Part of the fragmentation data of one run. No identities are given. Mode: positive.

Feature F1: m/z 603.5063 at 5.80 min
Mass,rel. int.
59.0644,7
151.0690,3
394.3639,9
395.3663,5
396.3706,5
471.3978,8
472.4003,19
473.3963,75
545.4890,6
545.5157,4
585.4495,40
586.4863,20
603.5019,100

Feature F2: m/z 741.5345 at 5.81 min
Mass,rel. int.
162.9526,4
184.0720,16
444.2161,5
474.4239,3
503.2952,6
545.4943,4
545.7280,3
546.5059,21
547.5128,100
558.4567,15
598.4855,17
599.4948,16
600.4990,55
666.4731,8
667.4819,3
682.4524,80
703.5772,7
704.5801,3
719.4597,5
724.5655,3
725.5520,15
726.5504,8

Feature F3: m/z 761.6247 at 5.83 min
Mass,rel. int.
184.0737,31
703.5712,100
761.6232,14

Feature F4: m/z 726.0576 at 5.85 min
Mass,rel. int.
146.9817,3
502.5021,2
542.4887,81
543.4916,3
666.4817,100
667.4849,5

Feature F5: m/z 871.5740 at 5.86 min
Mass,rel. int.
609.5826,3
611.5364,100
672.4905,2
686.6207,5
703.5681,4
703.6038,4
739.6248,4
774.6291,3
813.5291,3
871.5633,24

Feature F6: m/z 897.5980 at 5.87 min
Mass,rel. int.
184.0730,20
703.5723,100
897.6019,18

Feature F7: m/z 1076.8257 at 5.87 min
Mass,rel. int.
184.0735,8
706.5334,100
707.5373,44

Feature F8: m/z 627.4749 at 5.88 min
Mass,rel. int.
149.0756,6
261.1221,4
349.3480,3
378.3676,4
403.3549,4
420.3840,18
497.4118,100
609.4617,49
627.4742,24

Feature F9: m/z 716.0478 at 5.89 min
Mass,rel. int.
184.0736,42
185.0769,5
542.4883,2
573.4856,3
574.4872,33
666.4834,3
703.5702,6
706.5353,82
707.5391,100
708.5400,45

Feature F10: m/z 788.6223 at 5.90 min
Mass,rel. int.
184.0737,10
603.5314,18
647.5012,100
728.5164,8
730.5351,4
788.6205,28

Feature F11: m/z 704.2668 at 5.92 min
Mass,rel. int.
86.0979,2
124.9992,3
184.0735,100
185.0765,2

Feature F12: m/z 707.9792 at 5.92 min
Mass,rel. int.
86.0987,4
125.0008,8
184.0740,100
185.0768,38
705.2692,7

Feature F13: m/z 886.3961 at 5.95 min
Mass,rel. int.
119.0870,3
341.1306,4
365.2266,2
395.2370,6
459.2079,5
539.1749,2
555.1685,3
633.2154,9
673.2458,7
751.2925,17
791.3249,11
866.5779,4
869.3684,100
870.6108,5
870.8818,2
871.0461,5
871.3010,10
871.5298,7
871.7507,4
886.3961,8

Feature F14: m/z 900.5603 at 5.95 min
Mass,rel. int.
184.0732,12
395.2356,2
633.2134,5
673.2409,5
706.5349,100
751.2913,7
791.3207,6
869.3690,12
900.5599,24

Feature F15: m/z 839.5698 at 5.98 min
Mass,rel. int.
652.5359,6
653.5435,13
654.5487,100
697.5106,5
698.5186,79

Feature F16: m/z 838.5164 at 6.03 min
Mass,rel. int.
651.5289,5
652.5349,9
653.5438,100
697.5128,15

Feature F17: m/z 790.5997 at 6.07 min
Mass,rel. int.
184.0738,10
369.3512,10
404.3884,3
603.5333,18
604.5369,28
605.5394,100
649.5192,7
732.5515,62

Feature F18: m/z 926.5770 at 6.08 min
Mass,rel. int.
184.0732,12
732.5500,100
926.5786,18

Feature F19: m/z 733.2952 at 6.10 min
Mass,rel. int.
86.0983,3
125.0004,5
184.0736,100
185.0764,6

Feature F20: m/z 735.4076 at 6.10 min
Mass,rel. int.
124.9998,4
184.0734,100
185.0763,38
186.0778,29
187.0798,4

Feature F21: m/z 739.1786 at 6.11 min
Mass,rel. int.
184.0723,100
185.0781,41
549.4766,44
597.4758,28
597.5005,69

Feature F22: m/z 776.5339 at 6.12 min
Mass,rel. int.
184.0723,5
339.2924,3
577.5147,6
591.5322,100
603.5293,5
604.5446,4
635.5021,49
718.5269,3
718.5810,3
776.5372,99

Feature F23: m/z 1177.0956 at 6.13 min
Mass,rel. int.
369.3507,94
386.3765,4
404.3869,100
790.7394,43

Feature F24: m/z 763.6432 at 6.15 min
Mass,rel. int.
184.0746,26
185.0763,4
186.0772,5
187.0792,2
310.3121,3
547.5235,2
577.5180,15
578.5190,100
583.5474,4
601.5626,4
603.5293,2
622.4893,3
665.4416,3
705.5789,40
746.5851,3
758.5479,5
758.5798,2

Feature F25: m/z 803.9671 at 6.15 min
Mass,rel. int.
125.0025,2
184.0736,79
185.0738,6
603.5370,44
604.5348,39
621.4797,10
623.6039,3
641.6367,4
745.4675,4
745.5435,7
745.5762,5
758.5641,53
759.6032,2
760.5087,5
782.5682,73
782.6069,6
783.5732,100
784.5704,14
786.5612,8

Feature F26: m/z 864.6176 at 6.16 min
Mass,rel. int.
184.0741,11
679.5637,38
723.5300,23
806.5659,100

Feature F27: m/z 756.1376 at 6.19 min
Mass,rel. int.
86.1027,16
98.9858,6
125.0003,4
146.9792,12
184.0734,89
185.0733,12
185.8992,10
499.5500,9
550.4846,35
560.5152,9
561.5301,100
562.5341,20
572.4573,69
572.4825,23
696.4457,38
696.4836,49
732.5544,10
733.5510,18

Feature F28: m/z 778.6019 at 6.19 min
Mass,rel. int.
184.0738,20
591.5327,4
592.5370,6
593.5402,18
603.5269,2
637.5051,2
720.5464,100
758.5665,12

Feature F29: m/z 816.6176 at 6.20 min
Mass,rel. int.
184.0737,14
758.5652,100
816.6180,15

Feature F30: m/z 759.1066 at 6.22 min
Mass,rel. int.
86.0990,4
125.0013,10
184.0743,100
185.0759,3
496.3379,3
756.1336,6

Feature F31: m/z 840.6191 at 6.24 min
Mass,rel. int.
184.0738,12
655.5555,4
782.5659,100
840.6147,17

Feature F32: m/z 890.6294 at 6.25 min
Mass,rel. int.
184.0744,11
613.5540,6
630.5505,6
705.5750,100
832.5833,81

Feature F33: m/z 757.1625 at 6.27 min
Mass,rel. int.
146.9820,5
184.0725,100
185.0781,12
311.2604,11
388.2535,2
550.4890,10
597.4590,8
599.5220,11
623.4935,24
623.5270,17
695.4770,18
696.4535,6
721.4682,12
732.5480,81
733.5524,51
753.5712,9
754.5164,47
754.5474,24
754.5653,15
755.5057,6
755.5364,28
755.5607,9

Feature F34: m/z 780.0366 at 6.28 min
Mass,rel. int.
184.0737,79
185.0780,8
575.5009,2
591.5264,5
592.5329,3
594.5394,6
597.4791,7
604.5439,4
624.5045,12
638.5203,9
720.5490,4
721.4730,10
721.5516,93
732.5456,9
733.5538,16
734.5566,7
758.5633,100
759.5673,63
760.5687,21

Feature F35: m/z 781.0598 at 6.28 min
Mass,rel. int.
146.9818,13
184.0733,28
367.1945,4
465.2365,6
575.4999,27
591.5323,10
597.4808,100
598.4859,7
623.4997,4
639.5428,4
721.4741,100
722.4862,4
722.5531,11
758.5628,22
759.5656,29
760.5823,11

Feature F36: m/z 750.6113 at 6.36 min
Mass,rel. int.
184.0732,59
185.0762,12
186.0776,14
187.0808,4
203.1809,4
204.1812,4
360.2582,4
361.2740,36
362.2748,55
363.2766,38
388.2602,25
389.2642,31
390.2642,23
485.2756,4
486.2898,6
565.5347,5
607.5040,3
608.5064,8
609.5145,65
692.5533,100
732.5209,7
746.5742,16

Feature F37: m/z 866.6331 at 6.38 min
Mass,rel. int.
184.0727,11
589.5480,2
681.5737,6
808.5816,100
866.6312,25

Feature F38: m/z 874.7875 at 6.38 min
Mass,rel. int.
184.0675,2
184.0797,3
239.2355,1
263.2395,1
265.2498,1
573.5020,3
574.4876,2
575.4984,39
576.5015,3
577.5115,28
601.5142,37
603.5345,9
613.5554,4
614.5527,19
649.5223,2
689.6296,12
689.6694,3
711.4249,3
746.5515,1
754.4674,8
814.4865,9
816.5509,2
816.5936,14
857.7469,5
874.7764,100

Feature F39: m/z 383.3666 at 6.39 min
Mass,rel. int.
81.0733,4
93.0679,3
107.0496,3
123.1241,2
135.1206,12
147.1075,5
157.0997,7
161.1298,6
175.1487,4
175.1637,8
201.1743,6
247.2455,2
257.2322,7
383.3703,100

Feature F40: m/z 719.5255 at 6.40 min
Mass,rel. int.
125.0002,3
184.0737,100
185.0766,24
576.5043,5
577.5084,6
578.5107,21
717.2663,4

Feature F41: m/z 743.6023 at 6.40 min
Mass,rel. int.
184.0738,30
262.2516,6
313.2744,2
314.2761,4
315.2776,3
528.5117,3
546.5243,9
564.5334,1
600.5062,13
601.5099,14
602.5109,62
628.5331,2
708.5737,25
718.5667,1
725.5754,2
726.5865,16
743.5996,100

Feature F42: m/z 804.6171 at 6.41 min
Mass,rel. int.
184.0731,15
649.5146,2
746.5660,100
804.6152,22

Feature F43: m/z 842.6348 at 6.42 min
Mass,rel. int.
184.0739,12
784.5822,100
842.6320,16

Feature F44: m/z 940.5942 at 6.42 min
Mass,rel. int.
184.0738,10
746.5663,100
940.5961,28

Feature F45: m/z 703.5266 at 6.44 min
Mass,rel. int.
184.0723,13
256.2623,3
266.2846,4
267.2879,3
284.2941,7
285.2981,4
302.3053,3
505.5272,3
522.5222,20
523.5242,86
540.5291,27
541.5359,100
577.5146,42

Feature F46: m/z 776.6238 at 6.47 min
Mass,rel. int.
184.0723,18
591.5313,17
635.5361,3
718.5699,100

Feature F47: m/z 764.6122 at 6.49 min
Mass,rel. int.
164.0071,1
184.0740,15
262.2523,1
354.2701,1
579.5306,6
584.5801,1
591.5391,1
601.5184,4
623.5008,25
705.4899,1
705.5106,1
706.5880,1
721.4696,3
734.5572,1
756.5416,1
762.0638,1
762.1652,1
764.6107,100

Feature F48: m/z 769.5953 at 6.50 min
Mass,rel. int.
184.0727,4
339.2866,2
340.2918,6
341.2953,4
342.2971,3
579.5330,8
580.5358,75
625.5134,2
626.5183,26
627.5210,25
628.5256,100
710.4833,3
752.5474,4

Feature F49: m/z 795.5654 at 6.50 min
Mass,rel. int.
159.1315,2
184.0728,44
185.0774,18
186.0780,8
606.5396,4
606.5828,2
607.5618,7
608.5583,10
610.5605,12
612.5004,2
652.5325,5
653.5436,8
654.5483,32
735.5710,7
736.4943,3
736.5795,34
737.5742,100
777.5872,2

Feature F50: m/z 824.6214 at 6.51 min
Mass,rel. int.
184.0731,17
388.2852,2
540.2796,4
588.5222,3
625.5132,18
639.5675,20
644.6174,2
766.5692,100
796.5889,3
806.6440,7
806.6765,3
807.5084,6
807.5311,2

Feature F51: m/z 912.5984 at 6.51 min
Mass,rel. int.
184.0733,11
718.5702,100
912.6005,23

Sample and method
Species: Mus musculus
Genotype: db/m control
Material: Sciatic Nerve
Method: positive ion mode
Health: control
Data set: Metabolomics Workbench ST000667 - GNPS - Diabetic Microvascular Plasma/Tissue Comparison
